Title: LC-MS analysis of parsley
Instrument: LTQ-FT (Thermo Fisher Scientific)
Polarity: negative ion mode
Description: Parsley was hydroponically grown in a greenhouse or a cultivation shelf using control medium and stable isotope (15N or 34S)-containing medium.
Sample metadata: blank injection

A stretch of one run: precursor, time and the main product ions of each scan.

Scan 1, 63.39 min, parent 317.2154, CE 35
299.2872  999; 281.2235  75; 255.1584  58; 273.0814  44; 301.3159  35

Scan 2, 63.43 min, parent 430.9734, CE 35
187.1132  999; 261.3191  559; 371.1818  415; 280.9978  309; 169.0290  259; 384.8282  232; 412.4457  210; 386.9287  210; 413.2383  161; 357.1309  156; 372.9983  93; 403.1495  88; 243.0352  67; 351.7201  67

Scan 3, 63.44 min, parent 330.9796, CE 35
313.2239  999; 269.3367  88; 311.8134  49; 287.2066  42; 295.3057  42; 234.9832  36

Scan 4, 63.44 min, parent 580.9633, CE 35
562.5724  999; 561.0325  828; 494.2608  360; 501.4692  345; 330.9952  325; 535.3800  263; 280.9320  260; 485.2467  249; 557.8710  203; 442.1486  190; 544.7812  183; 563.2624  173; 534.0784  171; 340.3547  148

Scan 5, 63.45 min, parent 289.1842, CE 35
271.2234  999

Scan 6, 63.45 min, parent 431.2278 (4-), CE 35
186.9900  999; 261.1777  946; 280.9813  420; 386.8720  396; 413.0619  244; 168.9645  215; 355.2868  153; 385.3717  129; 230.9013  116; 369.5019  112; 125.0160  107; 389.4059  107; 371.1827  105; 171.3724  91

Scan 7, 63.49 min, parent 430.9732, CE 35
187.1078  999; 261.1806  792; 281.0043  270; 413.1719  227; 412.3222  177; 392.2049  170; 386.7744  162; 385.2194  155; 395.1846  153; 295.1048  95; 370.3239  92; 259.1495  83; 168.9046  76; 311.1918  72

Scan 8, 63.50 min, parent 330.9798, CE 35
313.3033  999; 312.3313  83; 269.2126  81; 287.1109  57; 295.2678  53; 284.9938  44; 267.1349  38

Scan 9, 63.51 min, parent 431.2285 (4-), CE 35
261.1411  999; 187.1002  702; 168.7539  234; 412.7954  219; 385.2988  205; 281.0916  199; 125.0932  127; 387.3889  94; 307.0065  93; 395.3056  85; 355.5932  78; 301.3109  63; 343.0750  63; 222.8459  62

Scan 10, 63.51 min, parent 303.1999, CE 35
285.2944  999

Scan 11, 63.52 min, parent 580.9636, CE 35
534.2061  999; 536.3058  895; 542.3759  833; 537.2186  699; 380.9243  625; 208.9695  561; 563.7994  534; 241.7755  512; 519.2210  488; 369.2307  455; 447.2253  445; 543.1498  434; 476.3607  419; 305.3781  405

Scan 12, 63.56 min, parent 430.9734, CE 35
261.1156  999; 187.0955  980; 385.1571  236; 412.2938  209; 386.4264  160; 213.1647  108; 125.0658  94; 371.4397  91; 411.2642  85; 230.9935  83; 280.9708  80; 219.0818  77; 403.2043  71; 393.0287  68

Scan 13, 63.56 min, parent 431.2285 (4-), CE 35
187.0419  999; 261.1462  945; 413.1552  263; 169.0173  146; 281.0424  128; 371.3167  84; 403.0105  83; 201.1982  72; 372.9808  72; 231.1443  68; 395.2513  66; 385.1850  62; 386.6710  59; 297.9850  56

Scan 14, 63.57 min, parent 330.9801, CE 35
313.3482  999; 234.9807  117; 269.0336  104; 297.3227  38; 287.1185  35; 172.0721  33; 291.0285  31

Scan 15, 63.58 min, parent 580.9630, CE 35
535.0446  999; 496.8962  647; 532.4687  560; 563.3998  477; 359.1746  338; 536.0743  322; 536.9643  294; 281.2323  286; 438.2083  274; 431.1675  256; 507.0342  251; 393.9513  238; 545.3624  237; 452.6781  221

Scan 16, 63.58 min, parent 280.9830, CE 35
237.1156  999; 265.2133  802; 263.1026  433; 192.9572  41; 234.9559  32; 212.9377  31

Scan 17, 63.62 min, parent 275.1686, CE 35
257.1981  999

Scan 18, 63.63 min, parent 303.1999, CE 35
285.1873  999

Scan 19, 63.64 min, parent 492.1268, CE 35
456.2299  999; 446.3142  550; 445.3068  430; 454.2342  410; 474.2240  80; 447.3932  76; 448.0063  45; 472.1228  38; 421.0572  36; 407.9566  33

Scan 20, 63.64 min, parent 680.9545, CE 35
641.3052  999; 662.9229  712; 603.5420  428; 616.6835  353; 618.7997  337; 652.9177  310; 331.0062  258; 660.9078  248; 593.5435  246; 644.3216  236; 447.2782  205; 423.2264  184; 647.2429  172; 519.9531  170

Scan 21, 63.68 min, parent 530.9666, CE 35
485.2315  999; 513.3400  795; 331.1558  704; 487.7081  488; 375.3745  467; 484.5101  449; 281.1436  448; 512.4107  416; 381.1709  391; 437.4755  329; 434.3370  319; 495.2894  312; 219.0044  305; 500.3687  248

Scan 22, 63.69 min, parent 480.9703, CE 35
281.1310  999; 435.0760  660; 330.8426  385; 427.2180  377; 412.3760  271; 463.3474  257; 461.0164  234; 345.3712  202; 413.3451  195; 211.9622  181; 391.3144  177; 168.9563  160; 423.4951  130; 365.0734  125

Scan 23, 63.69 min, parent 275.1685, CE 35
257.2132  999; 259.1930  37

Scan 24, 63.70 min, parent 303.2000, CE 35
285.3326  999; 259.2336  39

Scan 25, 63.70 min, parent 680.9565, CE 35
380.9553  999; 642.2061  962; 602.2255  768; 620.6995  755; 674.6578  599; 419.1472  495; 524.2863  442; 641.1362  411; 439.3523  370; 371.2259  337; 592.4161  302; 613.3744  244; 496.6625  238; 481.1477  213

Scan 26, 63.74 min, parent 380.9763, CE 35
363.3275  999; 319.3322  480; 337.2474  426; 362.2535  389; 335.1435  321; 267.1523  238; 279.0558  236; 321.1786  219; 353.3228  199; 153.0481  166; 300.3059  144; 340.9305  132; 361.0703  128; 328.9860  116

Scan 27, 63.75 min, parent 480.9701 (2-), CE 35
281.1140  999; 331.1419  886; 437.3049  563; 463.0876  432; 168.9363  404; 444.9748  402; 382.7624  311; 418.3487  249; 435.6685  225; 441.0285  222; 400.5022  216; 331.9139  213; 323.4136  174; 419.5141  173

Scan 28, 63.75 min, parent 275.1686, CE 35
257.1666  999

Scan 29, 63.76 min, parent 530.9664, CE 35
513.1799  999; 486.7822  910; 384.1476  723; 331.0146  670; 484.9357  512; 470.3566  481; 381.2643  461; 420.4446  453; 485.8487  436; 403.1641  399; 202.0415  359; 487.4211  327; 173.1791  327; 280.9951  310

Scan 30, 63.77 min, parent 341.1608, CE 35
323.2842  999; 279.1559  229; 297.2951  215; 235.1033  174; 325.2859  134; 183.0704  115; 113.0451  109; 295.0365  96; 199.0687  88; 324.1826  55; 326.0157  54; 299.2779  53; 243.0677  48; 126.8631  48

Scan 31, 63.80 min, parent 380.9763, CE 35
362.4128  999; 337.2888  476; 345.1109  231; 363.4281  212; 336.2682  204; 335.1392  176; 296.8365  167; 319.3741  160; 169.0255  121; 301.0165  108; 342.6907  106; 118.9441  87; 360.9001  80; 250.1045  66

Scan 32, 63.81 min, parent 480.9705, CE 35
281.0188  999; 462.7933  772; 413.1551  741; 245.1037  516; 351.2668  516; 434.7592  508; 436.2733  451; 331.1166  442; 464.3953  428; 457.1734  402; 391.9483  333; 449.3559  333; 227.1037  330; 253.1777  325

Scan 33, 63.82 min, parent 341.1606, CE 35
323.3347  999; 297.1346  926; 235.2372  677; 279.2701  638; 112.9573  584; 209.2576  181; 322.2350  164; 225.1435  149; 335.0300  143; 213.0647  123; 320.9702  115; 183.8860  80; 183.0738  75; 215.0085  75

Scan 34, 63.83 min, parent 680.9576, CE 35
663.9904  999; 617.1468  979; 642.7953  899; 346.9546  894; 512.1874  812; 601.4096  765; 559.1201  729; 549.4937  713; 592.0378  700; 660.8259  601; 621.3476  515; 581.9699  511; 659.2430  469; 351.1097  357

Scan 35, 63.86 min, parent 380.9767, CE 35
363.2495  999; 362.2151  969; 336.3594  455; 169.0417  436; 294.2945  384; 275.1496  300; 312.7633  263; 365.1895  242; 309.0936  237; 334.8586  225; 177.0868  189; 321.2282  172; 349.1706  163; 301.1006  163

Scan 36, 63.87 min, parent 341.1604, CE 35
323.3397  999; 112.9492  743; 235.2229  571; 297.0694  395; 279.1901  301; 325.2220  281; 156.8044  176; 211.2699  139; 294.8561  116; 252.9173  82; 271.0480  56; 183.0747  55; 298.1389  51; 254.9586  48

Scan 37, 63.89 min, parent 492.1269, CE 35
445.3892  999; 456.2113  589; 454.1341  345; 446.3901  339; 474.4981  58; 430.3735  56; 451.5177  46; 473.3257  44; 469.9831  43; 431.3425  40; 424.1798  35; 293.2194  34

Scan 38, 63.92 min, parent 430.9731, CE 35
281.0690  999; 411.4106  512; 413.4693  492; 384.8227  400; 261.1548  368; 387.3079  359; 169.0998  307; 392.0672  286; 187.0800  272; 403.0968  241; 395.3428  236; 382.1519  231; 373.3181  201; 326.9647  198

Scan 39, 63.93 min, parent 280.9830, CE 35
265.0035  999; 237.1407  612; 263.1336  505; 96.9557  66; 212.9025  58; 203.1224  57; 235.0562  41; 236.1439  41; 219.1497  35

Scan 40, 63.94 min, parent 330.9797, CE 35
313.2664  999; 295.3347  151; 312.2335  140; 269.1910  101; 287.0814  80; 285.1534  75; 315.0962  45; 271.2145  44; 234.9638  34

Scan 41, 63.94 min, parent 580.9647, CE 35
374.2524  999; 563.4040  872; 562.5419  771; 485.3329  712; 534.5505  622; 542.1266  551; 513.2120  440; 486.9877  412; 512.4463  411; 330.9117  393; 431.0212  386; 544.1653  363; 342.2353  349; 537.3456  279

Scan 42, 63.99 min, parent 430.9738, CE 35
385.2424  999; 413.3856  738; 412.3548  525; 281.1577  416; 387.4469  331; 219.0018  297; 261.1031  253; 386.1907  240; 187.1347  236; 384.2517  218; 170.1068  185; 394.2788  184; 401.7209  169; 225.1763  125

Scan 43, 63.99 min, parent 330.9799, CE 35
313.2940  999; 295.2591  123; 287.2026  108; 234.9638  76; 285.1988  50; 288.1685  46; 242.2204  35; 180.9860  33; 197.0795  31

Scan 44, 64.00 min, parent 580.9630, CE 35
536.8161  999; 534.6562  612; 218.9334  600; 330.8582  470; 281.1638  433; 552.6723  238; 343.3067  226; 381.1462  220; 451.0673  203; 376.0136  156; 393.4439  150; 547.5059  131; 463.4509  119; 563.2391  113

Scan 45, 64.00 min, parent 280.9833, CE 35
265.0856  999; 263.1835  612; 237.0867  518; 252.8199  80; 97.0489  63; 219.2624  38; 261.0566  33; 234.9355  32

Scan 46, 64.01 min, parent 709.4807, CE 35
279.3123  999; 664.0635  147; 447.2686  91; 642.1506  77; 637.5732  58; 669.2214  53; 429.7706  50; 693.1708  48; 691.9111  36; 448.3267  32

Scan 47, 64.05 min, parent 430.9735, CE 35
386.7880  999; 281.0193  576; 385.1330  459; 413.2580  448; 169.0646  363; 412.4906  277; 373.0839  155; 403.2261  144; 384.3504  141; 233.2122  136; 402.1029  121; 371.3513  119; 187.0394  101; 415.1464  95

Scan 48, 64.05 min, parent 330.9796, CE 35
313.2520  999; 269.1076  205; 287.2132  118; 234.9440  91; 295.2776  84; 285.2272  57; 241.2356  51; 271.3020  49

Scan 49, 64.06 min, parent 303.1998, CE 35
285.2050  999

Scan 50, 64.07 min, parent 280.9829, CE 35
265.1152  999; 263.1769  466; 237.0628  260; 193.1905  36; 241.2131  35; 97.1319  35

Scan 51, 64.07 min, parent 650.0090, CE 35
604.0098  999; 604.6291  567; 605.9123  306; 611.1520  277; 630.2426  271; 626.3777  258; 318.7346  239; 632.5784  237; 463.3057  237; 621.4292  183; 561.8597  167; 506.1510  165; 590.6826  149; 549.4116  148

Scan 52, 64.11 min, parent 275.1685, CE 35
257.1328  999; 259.1422  34

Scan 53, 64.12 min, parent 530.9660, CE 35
485.0925  999; 513.1529  785; 281.1205  772; 486.3965  674; 487.3293  626; 473.3306  578; 512.2418  575; 530.9605  539; 515.5829  530; 314.0072  508; 331.0460  405; 284.9753  287; 520.5228  269; 494.1030  254

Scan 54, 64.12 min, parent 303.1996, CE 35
285.2997  999

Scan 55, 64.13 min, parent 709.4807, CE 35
279.2574  999; 280.3217  686; 690.6848  323; 447.2193  168; 664.1368  125; 632.8503  122; 683.7047  100; 380.1174  97; 692.1618  93; 663.4515  92; 691.4611  76; 623.0084  72; 510.3471  63; 650.9167  59

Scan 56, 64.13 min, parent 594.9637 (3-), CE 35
531.0035  999; 576.3970  134; 549.4008  110; 575.6169  90; 537.4963  85; 471.2572  71; 551.2601  53; 410.1316  51; 579.3008  50; 505.1652  44; 526.8119  40; 550.4141  37; 577.5537  35; 533.5003  31

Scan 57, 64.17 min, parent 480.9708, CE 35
281.1111  999; 331.0538  541; 435.1042  504; 437.3153  399; 445.1691  367; 219.2473  238; 168.9380  236; 462.3133  232; 245.0423  213; 412.3595  184; 345.2324  179; 447.2892  179; 396.7011  170; 153.0470  162

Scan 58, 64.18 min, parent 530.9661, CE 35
511.1129  999; 484.5134  722; 380.9261  597; 495.3040  565; 281.0176  557; 403.3193  426; 513.2083  389; 211.2304  379; 447.1412  373; 434.1640  349; 468.3354  347; 491.2606  335; 443.0751  298; 462.6695  288

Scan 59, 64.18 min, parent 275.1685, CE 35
257.1445  999; 231.0030  30

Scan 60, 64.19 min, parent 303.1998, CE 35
285.2661  999; 287.2867  33

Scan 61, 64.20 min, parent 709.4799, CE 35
280.3029  999; 664.0464  377; 667.2123  250; 690.2338  209; 593.9490  179; 626.1588  147; 446.9294  137; 361.2184  133; 604.9319  130; 646.0828  127; 647.4302  125; 666.4691  124; 669.6193  120; 454.2127  84

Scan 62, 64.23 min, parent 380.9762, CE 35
362.3082  999; 363.4126  900; 337.0733  773; 118.9750  324; 306.2318  272; 312.8489  241; 364.3757  220; 277.3276  209; 372.4266  185; 311.1676  176; 347.2067  173; 226.0676  173; 334.9701  171; 321.1875  154

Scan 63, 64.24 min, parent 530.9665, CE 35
381.1412  999; 330.8809  864; 512.2502  716; 484.9755  698; 486.2587  658; 339.6705  643; 390.2194  610; 427.1580  553; 495.3735  550; 471.3270  463; 494.3809  411; 455.9091  367; 269.0989  360; 487.1955  336

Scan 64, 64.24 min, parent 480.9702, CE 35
435.2858  999; 331.0525  983; 169.0461  593; 445.1764  457; 461.0533  430; 281.0774  388; 372.6917  358; 255.2077  356; 462.0428  278; 183.9680  245; 437.4491  229; 252.8149  213; 401.2547  189; 418.3067  187

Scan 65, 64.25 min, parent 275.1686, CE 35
257.2109  999

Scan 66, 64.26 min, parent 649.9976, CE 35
604.3416  999; 631.0618  385; 308.8672  353; 538.4820  338; 605.5732  229; 632.6887  175; 545.8286  160; 226.9362  158; 559.2092  157; 603.3738  153; 318.7803  151; 511.2217  151; 606.3635  149; 611.6760  145

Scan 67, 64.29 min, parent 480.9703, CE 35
331.0404  999; 219.0733  817; 281.1397  797; 434.6637  613; 244.9525  565; 445.2710  531; 437.3154  500; 463.3291  375; 435.3531  315; 444.1487  307; 423.1294  278; 419.3911  240; 471.8142  218; 387.0691  214

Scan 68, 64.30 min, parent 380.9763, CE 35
362.8459  999; 337.2495  843; 321.2584  806; 345.1672  501; 281.2071  478; 283.0408  345; 335.2414  338; 352.8297  272; 213.2497  270; 361.3703  199; 267.1825  199; 294.2661  176; 209.9412  176; 140.9409  170

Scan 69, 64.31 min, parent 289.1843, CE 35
271.2028  999; 245.0932  33

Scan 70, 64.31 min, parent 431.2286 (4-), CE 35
261.2673  999; 187.1685  716; 413.3601  247; 168.8493  236; 243.0247  188; 283.4377  148; 281.1532  138; 384.8621  119; 387.0013  100; 357.6386  78; 385.5517  78; 285.0349  65; 347.5606  60; 415.5144  55

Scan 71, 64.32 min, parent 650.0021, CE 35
569.6315  999; 620.3873  663; 592.4290  621; 590.5218  536; 476.3525  484; 614.3660  460; 433.1653  417; 581.2089  353; 586.8743  344; 259.2686  323; 603.0685  315; 567.4366  309; 604.6337  269; 613.5328  255

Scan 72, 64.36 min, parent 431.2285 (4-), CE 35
261.2042  999; 187.1534  910; 386.9699  382; 124.9078  349; 385.1964  342; 281.0536  271; 168.9923  158; 219.0260  89; 278.8514  75; 381.0999  73; 413.4013  67; 225.1124  65; 389.8680  60; 371.3704  58

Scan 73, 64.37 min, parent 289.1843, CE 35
271.1377  999; 245.0391  31

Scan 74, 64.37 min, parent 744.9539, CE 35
681.0320  999; 508.3109  799; 507.4203  486; 725.1344  86; 567.1896  82; 489.4750  61; 506.8061  60; 730.3775  53; 631.6249  51; 726.8835  49; 256.3144  47; 416.2196  46; 415.0253  42; 280.2062  40

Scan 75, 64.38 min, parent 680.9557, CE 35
616.8327  999; 634.3652  909; 590.2689  558; 646.9313  405; 380.9047  383; 662.2825  345; 469.3361  330; 601.5897  319; 550.1834  289; 281.0901  280; 409.7979  269; 306.1208  231; 331.0954  221; 663.5462  211

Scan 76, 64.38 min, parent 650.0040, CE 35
603.1389  999; 554.7764  842; 604.5338  534; 632.1852  514; 516.2675  486; 632.9205  458; 521.5242  456; 627.4592  408; 432.3635  325; 427.8577  310; 612.5816  294; 582.2186  261; 631.2121  254; 620.8991  226

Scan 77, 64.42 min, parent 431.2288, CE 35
261.2248  999; 187.1437  802; 385.2473  178; 281.1646  125; 169.1523  122; 125.0597  78; 412.9412  77; 387.0251  65; 403.4584  55; 341.2503  35; 297.0982  32; 225.1221  31

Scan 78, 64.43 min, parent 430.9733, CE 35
261.1598  999; 187.0127  919; 412.2729  184; 168.9818  156; 280.9299  146; 386.0364  138; 413.2501  124; 373.1035  121; 387.1951  103; 125.1132  90; 403.1812  61; 363.3047  55; 384.9265  52; 370.2923  48

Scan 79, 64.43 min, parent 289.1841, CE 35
271.1950  999

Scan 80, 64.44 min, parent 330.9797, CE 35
313.2085  999; 295.3369  179; 269.1424  73; 297.3205  52; 216.9212  45; 270.1161  44; 235.1167  44; 287.0601  38

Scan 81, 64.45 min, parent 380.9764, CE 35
363.1316  999; 334.6779  424; 313.1287  403; 362.1219  352; 329.1900  303; 325.9559  211; 339.2133  197; 360.9666  194; 354.3877  159; 294.9465  142; 377.1299  136; 283.2426  132; 319.1105  131; 337.0903  114

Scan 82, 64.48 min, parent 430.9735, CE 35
187.1267  999; 261.1200  992; 385.1521  106; 280.9955  91; 386.8041  77; 403.7011  76; 125.1148  73; 343.3151  64; 169.0702  62; 394.1715  56; 225.2007  46; 372.2391  39; 395.3910  38; 390.8181  37

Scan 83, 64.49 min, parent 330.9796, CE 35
313.2820  999; 295.3259  220; 287.2607  100; 284.9912  80; 269.2203  71; 314.3850  56; 311.0616  44; 276.2758  41; 234.9549  37; 315.1564  34

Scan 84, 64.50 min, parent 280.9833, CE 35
265.1357  999; 237.0016  814; 263.0769  628; 192.9430  98; 125.1083  74; 165.1673  47; 253.0943  45; 235.0081  42; 199.0781  40; 264.0131  39

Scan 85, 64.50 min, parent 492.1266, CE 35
445.3361  999; 456.2334  842; 446.2862  419; 454.2781  239; 447.3044  72; 463.3186  66; 475.4571  57; 343.1827  51; 449.3138  50; 457.5094  46; 337.1515  44; 444.1259  40; 342.3151  38; 434.0030  35

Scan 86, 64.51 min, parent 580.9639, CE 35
331.1046  999; 536.7675  594; 280.9283  564; 502.3314  493; 531.6744  345; 381.0905  308; 520.5978  281; 563.3243  275; 221.9513  266; 220.1704  251; 205.0727  248; 169.1349  226; 462.4241  217; 354.3551  210

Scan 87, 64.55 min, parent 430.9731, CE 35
261.2059  999; 187.0372  823; 168.9157  102; 125.0546  95; 281.0716  82; 413.4002  64; 385.0841  52; 387.0345  50; 368.2948  45; 371.0517  40; 412.4754  39

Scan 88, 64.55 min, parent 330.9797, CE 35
313.3293  999; 269.3173  118; 285.2078  71; 235.1324  66; 227.2261  35

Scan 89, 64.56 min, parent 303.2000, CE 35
285.2518  999

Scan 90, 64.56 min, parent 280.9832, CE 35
265.0548  999; 263.0178  904; 237.1176  552; 262.2460  155; 234.9548  88; 220.9653  60; 96.9576  57; 149.0320  57; 253.0847  52; 99.0866  44; 185.2185  35

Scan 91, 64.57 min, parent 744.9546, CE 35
681.0015  999; 508.3043  716; 507.3139  615; 698.2148  87; 608.7476  81; 729.0377  80; 726.3715  78; 509.5956  68; 709.0181  55; 702.5598  54; 505.2883  53; 725.0516  51; 294.1866  50; 277.1479  47
